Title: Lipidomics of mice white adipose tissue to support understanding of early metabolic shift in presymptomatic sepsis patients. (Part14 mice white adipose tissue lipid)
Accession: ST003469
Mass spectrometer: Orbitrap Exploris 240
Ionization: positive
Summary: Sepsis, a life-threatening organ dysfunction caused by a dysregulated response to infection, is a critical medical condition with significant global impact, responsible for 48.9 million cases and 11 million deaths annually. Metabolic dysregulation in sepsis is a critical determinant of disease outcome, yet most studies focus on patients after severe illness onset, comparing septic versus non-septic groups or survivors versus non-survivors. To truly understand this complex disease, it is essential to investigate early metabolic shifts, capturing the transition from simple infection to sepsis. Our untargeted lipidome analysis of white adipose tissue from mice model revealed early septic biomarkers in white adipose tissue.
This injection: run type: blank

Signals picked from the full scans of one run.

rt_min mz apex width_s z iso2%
18.45 520.436 5.8e4 21 - -
18.46 728.535 5.6e4 10 - -
18.46 784.241 5.3e4 5 - -
18.46 631.894 5.1e4 5 - -
18.47 793.580 6.6e4 8 - -
18.47 762.560 6.4e4 12 - -
18.47 895.335 6.1e4 9 - -
18.47 690.269 5.4e4 7 - -
18.47 825.605 5.3e4 7 - -
18.47 925.271 5.1e4 19 - -
18.48 806.594 8.1e4 15 - -
18.48 1080.793 5.7e4 8 - -
18.49 876.640 7.4e4 14 - -
18.49 639.659 6.6e4 183 - -
18.49 623.803 5.9e4 11 - -
18.49 615.455 5.7e4 8 - -
18.49 611.628 5.6e4 24 - -
18.50 578.437 7.1e4 28 - -
18.50 553.408 5.6e4 14 - -
18.51 673.494 6.8e4 11 - -
18.51 1049.802 5.6e4 9 - -
18.53 491.309 6.2e4 22 - -
18.54 801.587 8.1e4 8 - -
18.54 841.618 5.9e4 9 - -
18.54 352.898 5.9e4 76 - -
18.54 911.665 5.5e4 7 - -
18.55 1062.783 9.4e4 137 - -
18.55 869.646 9.3e4 49 - -
18.55 849.627 6.4e4 7 - -
18.55 744.653 6.3e4 34 - -
18.55 780.573 4.9e4 4 - -
18.56 654.332 9.4e4 274 - -
18.56 978.762 7.7e4 150 - -
18.56 1013.749 7.1e4 40 - -
18.56 674.504 6.7e4 64 - -
18.56 981.597 6.6e4 22 - -
18.56 953.581 5.8e4 32 - -
18.56 557.348 5.7e4 10 - -
18.56 855.970 5.3e4 5 - -
18.56 614.409 5.1e4 43 - -
18.57 965.714 7.1e4 43 - -
18.57 675.508 5.6e4 13 - -
18.57 983.716 5.1e4 5 - -
18.57 529.414 4.9e4 16 - -
18.58 643.485 1.3e5 30 - -
18.58 894.661 7.6e4 6 - -
18.58 565.855 7.0e4 43 - -
18.58 661.495 6.2e4 8 - -
18.58 1008.732 6.0e4 3 - -
18.58 1101.814 5.6e4 13 - -
18.58 695.522 5.5e4 9 - -
18.58 1129.834 4.9e4 9 - -
18.59 453.344 5.9e4 35 - -
18.59 807.592 5.7e4 10 - -
18.59 909.555 5.7e4 34 - -
18.59 784.574 5.3e4 5 - -
18.59 659.515 5.0e4 17 - -
18.60 714.528 6.6e4 6 - -
18.60 628.464 6.3e4 116 - -
18.60 682.514 6.3e4 9 - -
18.60 834.615 5.9e4 14 - -
18.60 256.300 5.5e4 5 - -
18.60 402.358 5.4e4 28 - -
18.61 686.440 1.1e5 148 - -
18.61 772.567 8.8e4 8 - -
18.61 636.981 6.2e4 9 - -
18.61 601.472 5.2e4 25 - -
18.61 718.531 5.2e4 11 - -
18.61 797.585 5.1e4 3 - -
18.62 908.861 7.1e4 5 - -
18.62 820.602 7.1e4 8 - -
18.62 895.334 7.0e4 3 - -
18.64 687.507 7.6e4 32 - -
18.64 875.318 6.5e4 5 - -
18.64 800.716 6.3e4 7 - -
18.65 815.598 5.7e4 9 - -
18.66 521.829 5.8e4 3 - -
18.67 663.167 7.4e4 18 - -
18.67 604.790 6.9e4 5 - -
18.67 1043.772 6.7e4 8 - -
18.67 691.507 6.5e4 11 - -
18.67 1034.824 6.3e4 25 - -
18.67 553.408 5.9e4 17 - -
18.67 571.429 5.8e4 5 - -
18.67 926.270 5.8e4 13 - -
18.67 656.495 5.8e4 27 - -
18.67 603.453 5.7e4 11 - -
18.67 745.456 5.3e4 10 - -
18.68 847.619 1.1e5 28 - -
18.68 927.189 1.1e5 13 - -
18.68 1063.786 6.7e4 123 - -
18.68 447.118 5.8e4 26 - -
18.68 836.217 5.1e4 7 - -
18.68 305.912 4.8e4 7 - -
18.68 406.389 4.8e4 32 - -
18.69 382.316 9.8e4 277 - -
18.69 1020.699 9.1e4 46 - -
18.69 836.621 8.8e4 9 - -
18.69 1130.333 7.8e4 20 - -
18.69 710.521 7.6e4 18 - -
18.69 755.552 6.3e4 9 - -
18.69 239.103 6.1e4 15 - -
18.69 661.495 5.7e4 6 - -
18.70 473.377 2.4e5 155 - -
18.70 573.359 7.3e4 13 - -
18.70 587.868 6.2e4 11 - -
18.70 251.000 5.7e4 25 - -
18.70 895.666 5.5e4 15 - -
18.70 1020.770 5.2e4 5 - -
18.71 817.276 9.3e4 118 - -
18.71 834.615 9.0e4 15 - -
18.71 220.003 5.0e4 38 - -
18.72 731.535 1.1e5 11 - -
18.72 786.576 8.4e4 5 - -
18.72 803.588 8.2e4 14 - -
18.72 832.608 6.3e4 22 - -
18.72 298.347 5.8e4 76 - -
18.72 573.441 5.3e4 8 - -
18.72 972.389 5.3e4 7 - -
18.72 424.897 5.1e4 12 - -
18.73 459.362 1.8e5 152 - -
18.73 1091.744 6.4e4 53 - -
18.73 914.677 6.0e4 11 - -
18.73 855.972 5.8e4 5 - -
18.73 666.687 5.4e4 8 - -
18.73 1041.634 5.1e4 9 - -
18.74 788.577 8.7e4 22 2 -
18.74 557.348 6.3e4 9 - -
18.74 385.179 6.3e4 139 - -
18.76 720.874 1.4e5 39 - -
18.76 806.594 7.0e4 11 - -
18.76 607.959 6.2e4 10 - -
18.76 775.564 5.7e4 7 - -
18.77 662.833 1.0e5 49 - -
18.77 875.986 6.4e4 13 - -
18.77 439.382 6.3e4 26 - -
18.77 1188.377 5.7e4 3 - -
18.77 1072.794 5.5e4 11 - -
18.77 895.335 4.9e4 3 - -
18.77 953.042 4.8e4 5 3 -
18.78 798.595 1.1e5 25 - -
18.78 797.929 8.1e4 24 - -
18.78 808.591 6.4e4 4 - -
18.78 796.744 5.5e4 6 - -
18.78 746.259 5.3e4 16 - -
18.79 672.491 7.5e4 142 - -
18.79 801.588 7.2e4 8 - -
18.79 972.724 6.0e4 5 - -
18.79 499.816 5.4e4 11 - -
18.79 615.455 5.3e4 9 - -
18.79 508.457 5.1e4 30 - -
18.80 357.147 9.8e4 175 - -
18.80 557.445 7.9e4 276 - -
18.80 732.447 6.1e4 47 - -
18.80 734.529 5.1e4 7 - -
18.80 305.912 5.0e4 13 - -
18.81 777.576 9.9e4 15 - -
18.81 721.207 9.7e4 46 - -
18.81 743.546 9.0e4 27 - -
18.81 770.566 7.8e4 4 - -
18.81 993.742 7.5e4 72 - -
18.81 991.735 6.7e4 7 - -
18.81 788.681 6.4e4 40 - -
18.81 604.791 6.2e4 7 - -
18.81 343.132 5.3e4 12 - -
18.81 226.180 4.9e4 5 - -
18.82 245.100 1.5e5 263 - -
18.82 784.577 6.6e4 7 - -
18.82 757.648 6.3e4 119 - -
18.82 813.594 6.1e4 7 - -
18.83 869.147 1.2e5 70 - -
18.83 835.619 7.6e4 28 - -
18.83 783.577 6.7e4 8 - -
18.83 672.527 6.7e4 32 - -
18.83 413.266 5.2e4 11 - -
18.83 703.507 4.9e4 8 - -
18.84 753.563 1.1e5 33 - -
18.84 837.292 9.8e4 7 - -
18.84 898.667 8.3e4 51 - -
18.84 477.301 6.8e4 9 - -
18.84 876.643 5.4e4 5 - -
18.84 895.334 5.2e4 6 - -
18.86 445.346 8.7e4 155 - -
18.86 824.605 6.7e4 8 - -
18.86 772.567 6.3e4 4 - -
18.86 981.598 5.3e4 11 - -
18.86 920.559 5.1e4 7 - -
18.86 706.522 5.1e4 6 - -
18.86 549.918 5.0e4 5 - -
18.86 732.617 4.9e4 7 - -
18.87 759.673 9.8e4 80 - -
18.87 894.664 8.3e4 11 - -
18.87 922.680 7.5e4 4 - -
18.88 733.548 1.1e5 152 - -
18.88 746.562 9.0e4 7 - -
18.88 794.583 7.1e4 24 - -
18.88 821.604 6.8e4 10 - -
18.88 569.421 6.5e4 22 - -
18.88 799.589 6.0e4 5 - -
18.88 755.222 6.0e4 11 - -
18.88 653.408 5.9e4 7 - -
18.88 700.520 5.6e4 6 - -
18.88 789.483 5.1e4 12 - -
18.88 519.139 4.9e4 12 - -
18.88 838.614 4.8e4 5 - -
18.89 817.608 1.1e5 13 3 -
18.89 607.458 1.1e5 100 - -
18.89 557.348 7.3e4 17 - -
18.89 925.272 5.6e4 13 - -
18.89 673.414 5.6e4 20 - -
18.90 643.151 8.7e4 83 - -
18.91 836.622 9.3e4 20 - -
18.91 775.566 8.0e4 7 - -
18.91 520.396 5.4e4 12 - -
18.91 356.909 4.8e4 13 - -
18.91 643.820 4.8e4 8 - -
18.92 537.535 7.1e4 132 - -
18.93 820.276 4.8e4 4 - -
18.94 796.582 9.8e4 21 - -
18.94 830.611 9.2e4 11 - -
18.94 474.380 8.1e4 153 - -
18.94 1008.733 6.4e4 10 - -
18.94 251.185 5.1e4 5 - -
18.95 953.375 9.0e4 9 - -
18.95 691.507 7.9e4 7 - -
18.95 604.456 7.8e4 38 3 -
18.95 934.029 6.1e4 7 - -
18.95 427.267 4.9e4 4 - -
18.97 758.667 1.2e5 127 - -
18.97 585.443 6.6e4 8 - -
18.97 726.531 6.0e4 9 - -
18.97 436.261 6.0e4 6 - -
18.97 551.345 5.3e4 5 - -
18.98 587.366 8.7e4 16 - -
18.98 760.549 8.5e4 20 - -
18.98 488.301 7.0e4 100 - -
18.98 624.236 6.6e4 25 - -
18.98 480.426 6.5e4 58 - -
18.98 611.185 6.4e4 152 - -
18.98 661.495 5.9e4 22 - -
18.98 865.529 5.5e4 22 - -
18.98 745.457 4.9e4 7 - -
18.99 716.520 1.1e5 50 - -
18.99 953.041 6.6e4 13 - -
18.99 607.960 6.3e4 7 - -
18.99 663.166 6.1e4 20 - -
18.99 656.495 6.1e4 26 - -
18.99 891.648 5.5e4 5 - -
18.99 799.084 5.0e4 8 - -
19.00 287.200 1.2e5 133 - -
19.00 595.372 8.3e4 7 - -
19.00 1048.803 8.2e4 163 - -
19.00 492.405 7.5e4 59 - -
19.00 734.528 7.0e4 12 - -
19.00 746.045 5.7e4 6 - -
19.00 553.407 5.2e4 5 - -
19.00 402.358 5.1e4 12 - -
19.01 210.110 1.2e5 220 - -
19.01 695.522 7.2e4 3 - -
19.01 837.620 6.3e4 5 - -
19.01 673.493 5.0e4 5 - -
19.02 800.590 5.2e4 3 - -
19.03 834.617 9.1e4 9 - -
19.03 767.562 8.2e4 9 - -
19.03 447.346 6.7e4 276 - -
19.03 436.262 6.5e4 10 - -
19.03 578.939 6.0e4 6 - -
19.03 631.392 5.9e4 6 - -
19.03 1100.813 5.8e4 5 2 -
19.03 205.086 5.7e4 49 - -
19.03 584.359 5.3e4 5 - -
19.04 701.860 9.1e4 43 - -
19.04 746.560 6.8e4 13 - -
19.04 447.904 5.2e4 23 - -
19.05 800.716 6.2e4 25 - -
19.05 573.359 5.7e4 17 - -
19.05 601.472 4.8e4 9 - -
19.06 767.064 1.3e5 5 - -
19.06 371.163 1.1e5 175 - -
19.06 711.398 8.8e4 93 - -
19.06 801.589 8.6e4 26 - -
19.06 806.592 8.3e4 16 - -
19.06 933.694 7.5e4 20 - -
19.06 1043.773 7.3e4 35 - -
19.06 516.374 5.9e4 31 - -
19.06 926.269 5.5e4 10 - -
19.06 746.260 5.3e4 9 - -
19.07 464.374 1.1e5 225 - -
19.07 738.043 8.7e4 6 - -
19.07 590.551 7.2e4 158 - -
19.07 740.886 6.5e4 11 - -
19.07 1041.634 6.1e4 15 - -
19.07 499.815 5.9e4 18 - -
19.07 521.830 5.8e4 5 - -
19.07 541.450 5.6e4 33 - -
19.07 229.180 5.2e4 15 - -
19.09 549.507 1.1e5 188 - -
19.09 791.590 1.0e5 19 - -
19.09 832.607 8.6e4 18 - -
19.09 827.604 7.2e4 6 - -
19.09 1071.792 6.9e4 60 - -
19.09 817.944 6.8e4 8 - -
19.09 795.583 6.2e4 8 - -
19.09 570.423 5.9e4 14 - -
19.09 611.628 5.6e4 9 - -
19.09 1021.701 5.6e4 18 - -
19.10 803.590 1.0e5 11 - -
19.11 687.507 1.0e5 68 - -
19.11 797.929 7.8e4 24 - -
19.11 723.582 6.8e4 25 - -
19.11 905.658 6.7e4 5 - -
19.11 879.643 6.4e4 3 - -
19.11 365.105 6.2e4 33 - -
19.11 965.713 5.6e4 9 - -
19.11 466.374 5.0e4 14 - -
19.12 811.605 1.0e5 28 - -
19.12 760.549 7.5e4 3 - -
19.12 460.365 7.1e4 130 - -
19.12 356.909 5.6e4 7 - -
19.12 953.581 5.4e4 22 - -
19.13 701.527 1.4e5 20 - -
19.13 818.592 9.9e4 21 - -
19.13 796.583 8.9e4 5 1 -
19.13 719.535 6.3e4 5 - -
19.13 1080.791 5.2e4 6 - -
19.14 850.625 7.3e4 5 - -
19.14 972.720 7.2e4 6 - -
19.14 498.452 6.7e4 136 - -
19.14 748.049 6.4e4 9 - -
19.14 777.074 5.7e4 8 - -
19.14 500.379 5.7e4 8 - -
19.14 991.736 5.5e4 9 - -
19.14 788.680 5.1e4 12 - -
19.14 666.687 5.0e4 14 - -
19.14 920.558 5.0e4 22 - -
19.15 924.270 8.3e4 53 - -
19.15 834.225 6.5e4 57 - -
19.15 1130.334 6.0e4 40 - -
19.15 298.347 5.1e4 3 - -
19.15 406.389 5.1e4 41 - -
19.15 983.716 5.0e4 11 - -
19.16 338.342 1.6e5 177 - -
19.16 694.522 1.4e5 189 - -
19.16 784.575 7.7e4 10 - -
19.16 705.520 6.0e4 14 - -
19.16 710.519 5.2e4 5 - -
19.17 543.842 8.5e4 141 - -
19.17 847.618 6.9e4 5 - -
19.17 1188.378 5.3e4 13 - -
19.18 972.389 5.8e4 6 - -
19.18 777.476 5.4e4 8 - -
19.18 529.414 5.2e4 13 - -
19.18 607.960 4.9e4 7 - -
19.19 714.529 7.6e4 3 - -
19.19 914.679 6.9e4 6 - -
19.19 820.602 6.1e4 30 - -
19.19 225.043 5.1e4 5 - -
19.19 815.597 4.8e4 5 - -
19.21 745.548 1.3e5 41 - -
19.21 725.534 8.2e4 9 - -
19.21 779.582 7.8e4 16 - -
19.21 369.428 5.3e4 4 - -
19.21 442.337 5.1e4 22 - -
19.21 812.595 5.0e4 5 - -
19.22 798.263 1.2e5 7 - -
19.22 894.663 7.4e4 24 3 -
19.22 413.266 6.8e4 41 - -
19.22 865.528 6.0e4 11 - -
19.22 824.604 5.5e4 10 - -
19.22 402.358 5.5e4 11 - -
19.23 578.437 7.9e4 119 - -
19.23 565.855 6.9e4 24 - -
19.23 1159.356 6.4e4 16 - -
19.23 953.376 5.6e4 14 - -
19.24 1042.771 8.3e4 149 - -
19.24 321.263 6.5e4 62 - -
19.24 534.283 6.2e4 140 - -
19.24 820.275 5.9e4 5 - -
19.24 529.332 5.5e4 6 - -
19.25 926.687 1.2e5 74 - -
19.25 777.575 1.1e5 35 - -
19.25 749.548 7.8e4 64 - -
19.25 789.078 7.5e4 16 - -
19.25 926.270 7.1e4 8 - -
19.25 806.594 6.9e4 15 - -
19.25 439.382 6.9e4 11 - -
19.25 229.180 5.4e4 20 - -
19.26 585.443 8.4e4 18 - -
19.26 1076.764 7.8e4 49 - -
19.26 956.708 6.3e4 43 - -
19.26 1021.701 5.5e4 5 - -
19.26 257.197 5.5e4 52 - -
19.26 584.359 5.1e4 9 - -
19.26 1073.298 4.9e4 5 - -
19.27 991.735 7.5e4 12 - -
19.27 803.589 6.2e4 11 2 -
19.27 436.261 5.5e4 3 - -
19.27 983.716 5.2e4 5 - -
19.27 789.482 5.0e4 12 - -
19.27 1080.793 4.9e4 6 - -
